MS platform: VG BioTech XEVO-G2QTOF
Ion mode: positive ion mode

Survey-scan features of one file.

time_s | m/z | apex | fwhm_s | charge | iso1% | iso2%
51 | 153.950 | 3.9e2 | 1 | - | - | -
51 | 333.886 | 7.1e2 | 1 | - | - | -
51 | 522.675 | 6.0e2 | 1 | - | - | -
51 | 341.853 | 4.1e2 | 1 | - | - | -
51 | 454.698 | 4.1e2 | 1 | - | - | -
51 | 335.974 | 3.4e2 | 1 | - | - | -
51 | 380.883 | 7.0e2 | 1 | - | - | -
51 | 270.792 | 5.5e2 | 0 | - | - | -
51 | 339.853 | 5.1e2 | 1 | - | - | -
51 | 214.048 | 5.6e2 | 2 | - | - | -
51 | 210.972 | 5.5e2 | 1 | - | - | -
51 | 249.910 | 8.4e2 | 1 | - | - | -
51 | 211.085 | 4.9e2 | 1 | - | - | -
51 | 286.777 | 3.8e2 | 1 | - | - | -
51 | 421.789 | 5.7e2 | 1 | - | - | -
51 | 370.849 | 4.8e2 | 1 | - | - | -
51 | 342.107 | 4.1e2 | 1 | - | - | -
51 | 372.847 | 3.5e2 | 1 | - | - | -
51 | 382.074 | 3.4e2 | 2 | - | - | -
51 | 222.028 | 4.5e2 | 1 | - | - | -
51 | 393.982 | 3.8e2 | 1 | - | - | -
51 | 171.015 | 3.5e2 | 1 | - | - | -
51 | 383.840 | 9.0e2 | 1 | - | - | -
51 | 336.950 | 5.9e2 | 2 | - | - | -
51 | 435.805 | 4.5e2 | 1 | - | - | -
51 | 296.923 | 4.4e2 | 1 | - | - | -
51 | 345.890 | 3.2e2 | 1 | - | - | -
52 | 168.005 | 6.0e2 | 1 | - | - | -
52 | 385.841 | 4.1e2 | 1 | - | - | -
52 | 432.924 | 3.3e2 | 1 | - | - | -
52 | 383.832 | 7.8e2 | 1 | - | - | -
52 | 133.060 | 7.0e2 | 1 | - | - | -
52 | 394.971 | 5.2e2 | 1 | - | - | -
52 | 432.916 | 4.6e2 | 1 | - | - | -
52 | 385.835 | 3.4e2 | 1 | - | - | -
52 | 397.853 | 8.6e2 | 1 | - | - | -
52 | 286.135 | 5.0e2 | 1 | - | - | -
52 | 186.037 | 4.9e2 | 1 | - | - | -
52 | 176.886 | 4.4e2 | 1 | - | - | -
52 | 410.982 | 4.0e2 | 1 | - | - | -
52 | 88.039 | 6.6e2 | 1 | - | - | -
52 | 298.993 | 8.5e2 | 3 | - | - | -
52 | 87.044 | 5.3e2 | 1 | - | - | -
52 | 81.034 | 4.1e2 | 2 | - | - | -
52 | 382.085 | 3.7e2 | 2 | - | - | -
52 | 74.024 | 4.0e2 | 2 | - | - | -
52 | 161.101 | 3.4e2 | 1 | - | - | -
53 | 101.070 | 5.0e2 | 1 | - | - | -
53 | 181.071 | 3.8e2 | 2 | - | - | -
53 | 383.076 | 3.5e2 | 2 | - | - | -
53 | 176.890 | 5.3e2 | 1 | - | - | -
53 | 394.979 | 5.2e2 | 0 | - | - | -
53 | 222.020 | 3.9e2 | 1 | - | - | -
53 | 167.024 | 3.2e2 | 1 | - | - | -
53 | 150.064 | 3.3e2 | 1 | - | - | -
53 | 322.967 | 5.1e2 | 1 | - | - | -
53 | 115.086 | 6.1e2 | 2 | - | - | -
53 | 383.084 | 3.6e2 | 1 | - | - | -
53 | 98.059 | 3.3e2 | 1 | - | - | -
53 | 251.037 | 4.5e2 | 1 | - | - | -
53 | 134.082 | 4.0e2 | 2 | - | - | -
53 | 399.144 | 3.3e2 | 1 | - | - | -
53 | 256.132 | 3.3e2 | 1 | - | - | -
54 | 163.059 | 3.4e2 | 1 | - | - | -
54 | 250.037 | 3.3e2 | 2 | - | - | -
54 | 115.084 | 3.2e2 | 1 | - | - | -
54 | 357.247 | 5.5e2 | 1 | - | - | -
54 | 143.081 | 4.1e2 | 1 | - | - | -
54 | 173.020 | 4.5e2 | 1 | - | - | -
55 | 130.966 | 5.3e2 | 2 | - | - | -
55 | 210.927 | 3.8e2 | 1 | - | - | -
55 | 158.961 | 8.3e2 | 2 | - | - | -
55 | 128.950 | 5.4e2 | 2 | - | - | -
55 | 202.951 | 9.2e2 | 2 | - | - | -
55 | 353.084 | 7.9e2 | 2 | 1 | 21 | -
55 | 131.052 | 5.2e2 | 2 | - | - | -
55 | 517.012 | 5.6e2 | 1 | - | - | -
55 | 335.972 | 4.9e2 | 1 | - | - | -
56 | 494.004 | 6.1e2 | 1 | - | - | -
56 | 231.026 | 5.2e2 | 1 | - | - | -
56 | 323.072 | 4.4e2 | 3 | - | - | -
56 | 175.062 | 4.2e2 | 1 | - | - | -
56 | 463.064 | 4.0e2 | 1 | - | - | -
56 | 458.183 | 8.2e2 | 2 | - | - | -
56 | 247.054 | 7.1e2 | 2 | - | - | -
56 | 418.156 | 4.1e2 | 0 | - | - | -
56 | 448.163 | 7.0e2 | 2 | - | - | -
56 | 276.997 | 4.8e2 | 1 | - | - | -
56 | 458.194 | 4.3e2 | 1 | - | - | -
56 | 276.118 | 8.2e2 | 1 | - | - | -
56 | 723.192 | 8.1e2 | 1 | - | - | -
56 | 365.104 | 6.9e2 | 2 | - | - | -
56 | 783.219 | 6.4e2 | 2 | - | - | -
56 | 106.050 | 5.4e2 | 1 | - | - | -
56 | 286.091 | 4.5e2 | 3 | - | - | -
56 | 70.065 | 4.5e2 | 1 | - | - | -
56 | 836.108 | 3.9e2 | 1 | - | - | -
56 | 186.075 | 3.8e2 | 1 | - | - | -
56 | 545.140 | 3.3e2 | 1 | - | - | -
56 | 448.171 | 5.8e2 | 1 | - | - | -
56 | 175.059 | 4.2e2 | 3 | - | - | -
56 | 293.064 | 4.1e2 | 1 | - | - | -
56 | 186.110 | 9.2e2 | 1 | - | - | -
56 | 306.002 | 7.8e2 | 5 | - | - | -
56 | 739.171 | 5.3e2 | 1 | 1 | 62 | -
56 | 495.033 | 3.9e2 | 1 | - | - | -
56 | 83.049 | 3.4e2 | 1 | - | - | -
57 | 225.015 | 9.5e2 | 2 | - | - | -
57 | 294.002 | 8.9e2 | 3 | - | - | -
57 | 414.050 | 7.9e2 | 1 | 1 | 21 | -
57 | 95.049 | 7.3e2 | 3 | - | - | -
57 | 228.050 | 7.2e2 | 1 | - | - | -
57 | 271.082 | 5.2e2 | 1 | - | - | -
57 | 307.073 | 5.0e2 | 1 | - | - | -
57 | 150.077 | 4.3e2 | 1 | - | - | -
57 | 337.088 | 3.3e2 | 1 | - | - | -
57 | 307.089 | 6.4e2 | 1 | - | - | -
57 | 166.083 | 4.8e2 | 2 | - | - | -
57 | 713.201 | 4.7e2 | 2 | - | - | -
57 | 365.115 | 4.4e2 | 1 | 1 | 34 | -
57 | 378.021 | 4.3e2 | 2 | - | - | -
57 | 740.148 | 3.9e2 | 2 | - | - | -
57 | 205.117 | 3.7e2 | 1 | - | - | -
57 | 174.036 | 3.6e2 | 1 | - | - | -
57 | 441.102 | 8.9e2 | 1 | - | - | -
57 | 115.038 | 8.4e2 | 2 | - | - | -
57 | 494.010 | 6.8e2 | 1 | - | - | -
57 | 525.170 | 6.8e2 | 1 | - | - | -
57 | 307.099 | 5.6e2 | 1 | - | - | -
57 | 788.142 | 4.7e2 | 3 | 2 | 71 | -
57 | 523.187 | 4.2e2 | 2 | - | - | -
57 | 487.164 | 3.4e2 | 1 | - | - | -
57 | 836.120 | 7.9e2 | 1 | - | - | -
57 | 805.186 | 5.0e2 | 1 | - | - | -
57 | 418.156 | 4.6e2 | 1 | - | - | -
57 | 128.072 | 4.2e2 | 1 | - | - | -
57 | 705.190 | 4.0e2 | 2 | - | - | -
57 | 289.054 | 3.6e2 | 1 | - | - | -
57 | 836.131 | 8.0e2 | 1 | - | - | -
57 | 190.107 | 6.4e2 | 2 | - | - | -
57 | 187.108 | 5.5e2 | 3 | - | - | -
57 | 113.022 | 5.2e2 | 3 | - | - | -
57 | 136.073 | 5.1e2 | 1 | - | - | -
57 | 883.257 | 4.9e2 | 1 | - | - | -
57 | 158.118 | 4.9e2 | 3 | - | - | -
57 | 696.223 | 4.2e2 | 1 | - | - | -
57 | 131.125 | 4.1e2 | 2 | - | - | -
57 | 304.147 | 3.9e2 | 1 | - | - | -
57 | 157.012 | 7.5e2 | 2 | - | - | -
57 | 410.013 | 6.9e2 | 1 | - | - | -
57 | 525.668 | 5.1e2 | 2 | - | - | -
57 | 276.124 | 5.0e2 | 1 | - | - | -
57 | 159.030 | 4.0e2 | 2 | - | - | -
57 | 233.983 | 3.4e2 | 1 | - | - | -
57 | 784.155 | 3.2e2 | 2 | - | - | -
57 | 187.104 | 5.3e2 | 1 | - | - | -
57 | 279.038 | 5.0e2 | 1 | - | - | -
57 | 542.140 | 3.5e2 | 2 | - | - | -
57 | 143.036 | 3.2e2 | 1 | - | - | -
57 | 544.138 | 8.1e2 | 1 | - | - | -
57 | 335.072 | 7.4e2 | 2 | - | - | -
57 | 128.106 | 7.2e2 | 3 | - | - | -
57 | 247.065 | 6.1e2 | 1 | - | - | -
57 | 204.085 | 6.0e2 | 2 | - | - | -
57 | 102.091 | 5.9e2 | 2 | - | - | -
57 | 204.122 | 3.9e2 | 3 | - | - | -
57 | 959.706 | 3.7e2 | 2 | - | - | -
57 | 259.088 | 3.4e2 | 1 | - | - | -
57 | 307.102 | 6.8e2 | 1 | - | - | -
57 | 361.133 | 5.4e2 | 2 | - | - | -
57 | 146.050 | 4.3e2 | 1 | - | - | -
57 | 335.083 | 3.5e2 | 1 | - | - | -
57 | 277.935 | 3.5e2 | 1 | - | - | -
57 | 432.166 | 3.2e2 | 2 | - | - | -
57 | 355.112 | 3.2e2 | 1 | - | - | -
58 | 344.133 | 5.3e2 | 2 | - | - | -
58 | 337.092 | 4.0e2 | 1 | - | - | -
58 | 175.107 | 3.8e2 | 2 | - | - | -
58 | 712.682 | 3.6e2 | 1 | - | - | -
58 | 657.069 | 3.5e2 | 2 | - | - | -
58 | 775.144 | 3.5e2 | 1 | - | - | -
58 | 384.079 | 9.1e2 | 3 | - | - | -
58 | 307.083 | 8.4e2 | 2 | - | - | -
58 | 577.109 | 5.0e2 | 2 | - | - | -
58 | 959.188 | 4.1e2 | 2 | - | - | -
58 | 263.089 | 3.9e2 | 1 | - | - | -
58 | 166.088 | 3.6e2 | 1 | - | - | -
58 | 348.069 | 8.0e2 | 2 | - | - | -
58 | 337.083 | 5.5e2 | 1 | - | - | -
58 | 189.040 | 5.0e2 | 2 | - | - | -
58 | 166.085 | 4.8e2 | 2 | - | - | -
58 | 448.164 | 4.6e2 | 0 | - | - | -
58 | 181.046 | 4.3e2 | 1 | - | - | -
58 | 955.214 | 3.5e2 | 1 | - | - | -
58 | 664.118 | 3.5e2 | 2 | 1 | 33 | -
58 | 838.129 | 6.6e2 | 3 | 1 | 51 | -
58 | 150.076 | 5.2e2 | 1 | - | - | -
58 | 613.099 | 4.5e2 | 2 | - | - | -
58 | 410.018 | 6.0e2 | 1 | - | - | -
58 | 289.053 | 4.8e2 | 1 | - | - | -
58 | 279.057 | 4.5e2 | 1 | - | - | -
58 | 231.093 | 4.1e2 | 1 | - | - | -
58 | 233.979 | 3.6e2 | 2 | - | - | -
58 | 531.065 | 7.6e2 | 4 | 1 | 31 | -
58 | 307.089 | 7.1e2 | 1 | - | - | -
58 | 572.070 | 4.8e2 | 2 | 1 | 39 | -
58 | 273.083 | 4.0e2 | 2 | - | - | -
58 | 136.061 | 3.5e2 | 3 | - | - | -
58 | 397.027 | 3.4e2 | 1 | - | - | -
58 | 128.070 | 8.5e2 | 3 | - | - | -
58 | 324.012 | 6.6e2 | 1 | - | - | -
58 | 277.932 | 4.8e2 | 2 | - | - | -
58 | 241.153 | 3.9e2 | 1 | - | - | -
59 | 370.088 | 6.1e2 | 1 | - | - | -
59 | 494.011 | 5.1e2 | 1 | - | - | -
59 | 101.023 | 4.6e2 | 2 | - | - | -
59 | 291.022 | 3.6e2 | 1 | - | - | -
59 | 217.119 | 3.9e2 | 1 | - | - | -
59 | 499.116 | 3.8e2 | 3 | - | - | -
59 | 180.046 | 4.2e2 | 1 | - | - | -
59 | 219.966 | 4.0e2 | 1 | - | - | -
59 | 157.024 | 9.3e2 | 2 | - | - | -
59 | 410.011 | 7.6e2 | 2 | - | - | -
59 | 277.032 | 6.4e2 | 1 | - | - | -
59 | 465.199 | 6.3e2 | 0 | - | - | -
59 | 348.062 | 4.4e2 | 1 | - | - | -
59 | 837.111 | 4.4e2 | 2 | - | - | -
59 | 256.128 | 4.1e2 | 1 | - | - | -
59 | 256.088 | 3.9e2 | 1 | - | - | -
59 | 405.006 | 6.3e2 | 3 | - | - | -
59 | 307.076 | 5.4e2 | 1 | - | - | -
59 | 229.975 | 4.5e2 | 3 | - | - | -
59 | 465.219 | 3.7e2 | 1 | - | - | -
59 | 142.022 | 3.4e2 | 4 | - | - | -
59 | 319.980 | 3.3e2 | 1 | - | - | -
59 | 157.020 | 8.9e2 | 2 | - | - | -
59 | 363.971 | 5.5e2 | 3 | - | - | -
59 | 837.141 | 8.6e2 | 1 | - | - | -
59 | 368.004 | 7.9e2 | 1 | - | - | -
59 | 405.013 | 5.4e2 | 1 | - | - | -
59 | 278.978 | 4.8e2 | 1 | - | - | -
59 | 365.105 | 3.8e2 | 1 | - | - | -
59 | 805.180 | 3.5e2 | 1 | - | - | -
59 | 463.060 | 7.2e2 | 4 | - | - | -
59 | 231.966 | 4.7e2 | 3 | - | - | -
59 | 102.055 | 4.6e2 | 0 | - | - | -
59 | 664.123 | 3.8e2 | 0 | 1 | 34 | -
59 | 291.065 | 3.6e2 | 2 | - | - | -
59 | 324.015 | 4.9e2 | 2 | - | - | -
60 | 543.131 | 4.4e2 | 1 | - | - | -
60 | 172.059 | 4.1e2 | 3 | - | - | -
60 | 307.082 | 5.5e2 | 1 | - | - | -
60 | 157.013 | 5.4e2 | 1 | - | - | -
60 | 219.967 | 4.7e2 | 1 | 1 | 22 | -
60 | 278.973 | 4.0e2 | 2 | - | - | -
60 | 465.210 | 4.8e2 | 1 | - | - | -
60 | 517.001 | 4.4e2 | 2 | - | - | -
60 | 131.033 | 4.2e2 | 1 | - | - | -
60 | 276.990 | 3.2e2 | 1 | - | - | -
60 | 365.105 | 3.5e2 | 2 | - | - | -
61 | 335.075 | 3.6e2 | 1 | - | - | -
61 | 293.012 | 3.3e2 | 1 | - | - | -
61 | 230.989 | 9.2e2 | 4 | - | - | -
61 | 190.106 | 3.9e2 | 0 | - | - | -
61 | 172.984 | 3.4e2 | 2 | - | - | -
61 | 256.082 | 5.1e2 | 3 | - | - | -
61 | 837.129 | 3.3e2 | 2 | - | - | -
61 | 275.999 | 6.8e2 | 1 | - | - | -
61 | 175.026 | 3.9e2 | 1 | - | - | -
61 | 363.969 | 4.3e2 | 4 | - | - | -
62 | 286.916 | 6.1e2 | 3 | - | - | -
62 | 531.056 | 4.7e2 | 2 | - | - | -
62 | 85.028 | 6.2e2 | 3 | - | - | -
62 | 254.963 | 3.3e2 | 1 | - | - | -
62 | 310.090 | 8.3e2 | 1 | - | - | -
62 | 325.109 | 3.5e2 | 1 | - | - | -
62 | 368.006 | 5.2e2 | 1 | - | - | -
62 | 286.923 | 5.1e2 | 1 | - | - | -
62 | 405.005 | 6.1e2 | 2 | - | - | -
62 | 198.150 | 3.8e2 | 2 | - | - | -
63 | 186.114 | 5.2e2 | 3 | - | - | -
63 | 254.965 | 4.2e2 | 3 | - | - | -
63 | 310.082 | 4.5e2 | 1 | - | - | -
63 | 277.029 | 3.7e2 | 3 | - | - | -
63 | 145.050 | 6.7e2 | 1 | - | - | -
63 | 494.999 | 4.5e2 | 3 | - | - | -
63 | 388.990 | 4.6e2 | 2 | - | - | -
63 | 144.103 | 3.7e2 | 3 | - | - | -
63 | 72.080 | 3.4e2 | 2 | - | - | -
63 | 157.025 | 3.4e2 | 4 | - | - | -
65 | 309.097 | 7.5e2 | 2 | - | - | -
65 | 233.063 | 4.1e2 | 2 | - | - | -
65 | 160.059 | 3.4e2 | 3 | - | - | -
65 | 363.979 | 3.3e2 | 1 | - | - | -
65 | 141.956 | 3.3e2 | 2 | - | - | -
65 | 230.991 | 7.4e2 | 4 | - | - | -
65 | 229.974 | 6.4e2 | 5 | - | - | -
65 | 275.972 | 3.5e2 | 1 | - | - | -
65 | 285.918 | 3.8e2 | 1 | - | - | -
65 | 206.954 | 4.6e2 | 2 | - | - | -
65 | 102.091 | 4.1e2 | 2 | - | - | -
65 | 293.010 | 3.8e2 | 2 | - | - | -
65 | 278.974 | 8.3e2 | 3 | - | - | -
65 | 177.955 | 6.5e2 | 4 | - | - | -
66 | 286.910 | 4.2e2 | 1 | - | - | -
66 | 159.945 | 4.5e2 | 2 | - | - | -
66 | 259.958 | 3.4e2 | 2 | - | - | -
66 | 101.021 | 4.0e2 | 1 | - | - | -
66 | 134.042 | 3.3e2 | 1 | - | - | -
66 | 72.081 | 3.2e2 | 1 | - | - | -
66 | 231.965 | 7.8e2 | 2 | - | - | -
66 | 99.007 | 3.4e2 | 3 | - | - | -
66 | 405.016 | 3.3e2 | 1 | - | - | -
67 | 263.014 | 6.4e2 | 2 | - | - | -
67 | 278.976 | 7.3e2 | 2 | - | - | -
67 | 286.918 | 7.2e2 | 2 | - | - | -
67 | 263.022 | 3.9e2 | 1 | - | - | -
67 | 231.967 | 8.7e2 | 2 | - | - | -
67 | 293.012 | 3.8e2 | 2 | - | - | -
67 | 141.962 | 3.6e2 | 1 | - | - | -
67 | 254.969 | 3.5e2 | 1 | - | - | -
67 | 101.023 | 3.2e2 | 1 | - | - | -
67 | 177.956 | 5.7e2 | 3 | - | - | -
67 | 310.086 | 4.8e2 | 3 | - | - | -
67 | 174.073 | 3.8e2 | 1 | - | - | -
68 | 159.945 | 3.5e2 | 1 | - | - | -
68 | 206.959 | 3.5e2 | 1 | - | - | -
68 | 147.033 | 3.2e2 | 1 | - | - | -
68 | 438.973 | 3.5e2 | 0 | - | - | -
68 | 437.974 | 5.8e2 | 1 | - | - | -
68 | 113.964 | 5.5e2 | 3 | - | - | -
68 | 128.071 | 3.5e2 | 4 | - | - | -
68 | 286.922 | 5.6e2 | 1 | - | - | -
68 | 438.983 | 3.8e2 | 0 | - | - | -
68 | 150.057 | 4.8e2 | 2 | - | - | -
68 | 333.984 | 3.4e2 | 1 | - | - | -
69 | 150.059 | 5.8e2 | 2 | - | - | -
69 | 130.966 | 3.9e2 | 2 | - | - | -
69 | 113.960 | 3.9e2 | 1 | - | - | -
69 | 133.031 | 3.8e2 | 2 | - | - | -
69 | 363.974 | 3.6e2 | 2 | - | - | -
69 | 309.095 | 8.9e2 | 6 | - | - | -
69 | 98.984 | 7.8e2 | 3 | - | - | -
69 | 277.940 | 4.7e2 | 1 | - | - | -
70 | 229.949 | 3.6e2 | 1 | - | - | -
70 | 201.957 | 5.6e2 | 2 | - | - | -
70 | 202.952 | 5.4e2 | 5 | - | - | -
70 | 344.929 | 3.4e2 | 1 | - | - | -
70 | 381.078 | 5.4e2 | 1 | - | - | -
70 | 134.044 | 4.5e2 | 2 | - | - | -
70 | 394.986 | 7.3e2 | 1 | - | - | -
70 | 130.048 | 6.8e2 | 1 | - | - | -
70 | 131.033 | 5.2e2 | 3 | - | - | -
70 | 128.950 | 3.6e2 | 2 | - | - | -
70 | 380.974 | 6.7e2 | 1 | - | - | -
70 | 277.969 | 3.8e2 | 1 | - | - | -
70 | 141.958 | 8.1e2 | 3 | - | - | -
70 | 215.016 | 4.2e2 | 1 | - | - | -
71 | 193.035 | 4.3e2 | 2 | - | - | -
71 | 141.958 | 7.4e2 | 3 | - | - | -
71 | 421.977 | 5.6e2 | 3 | - | - | -
71 | 380.978 | 4.7e2 | 1 | - | - | -
72 | 310.090 | 4.3e2 | 1 | - | - | -
72 | 246.953 | 4.0e2 | 3 | - | - | -
72 | 215.014 | 4.5e2 | 1 | - | - | -
72 | 134.043 | 3.6e2 | 2 | - | - | -
72 | 435.974 | 3.4e2 | 2 | - | - | -
72 | 72.081 | 8.1e2 | 4 | - | - | -
72 | 287.981 | 4.0e2 | 2 | - | - | -
72 | 68.997 | 4.2e2 | 1 | - | - | -
72 | 291.950 | 5.0e2 | 2 | - | - | -
72 | 128.070 | 5.6e2 | 4 | - | - | -
72 | 335.935 | 5.3e2 | 1 | - | - | -
72 | 158.015 | 4.2e2 | 3 | - | - | -
72 | 215.017 | 4.2e2 | 2 | - | - | -
73 | 440.982 | 3.9e2 | 3 | - | - | -
73 | 202.955 | 4.5e2 | 1 | - | - | -
73 | 407.036 | 7.6e2 | 1 | - | - | -
73 | 140.006 | 9.0e2 | 6 | - | - | -
73 | 380.974 | 3.8e2 | 3 | - | - | -
73 | 112.011 | 3.6e2 | 1 | - | - | -
73 | 256.087 | 4.1e2 | 1 | - | - | -
73 | 148.035 | 3.2e2 | 2 | - | - | -
73 | 256.081 | 6.1e2 | 2 | 1 | 17 | -
73 | 682.909 | 3.7e2 | 1 | - | - | -
74 | 193.034 | 6.2e2 | 5 | - | - | -
74 | 391.986 | 5.5e2 | 2 | - | - | -
74 | 98.985 | 4.1e2 | 1 | - | - | -
74 | 407.030 | 8.6e2 | 5 | - | - | -
74 | 409.030 | 3.8e2 | 3 | - | - | -
74 | 291.951 | 4.3e2 | 1 | - | - | -
74 | 379.973 | 4.5e2 | 1 | - | - | -
74 | 309.099 | 3.8e2 | 3 | - | - | -
74 | 124.039 | 6.8e2 | 4 | - | - | -
75 | 287.978 | 4.4e2 | 1 | - | - | -
75 | 128.072 | 4.1e2 | 1 | - | - | -
75 | 439.986 | 4.9e2 | 2 | - | - | -
75 | 68.997 | 4.1e2 | 1 | - | - | -
76 | 186.112 | 7.5e2 | 1 | - | - | -
76 | 202.952 | 5.6e2 | 2 | - | - | -
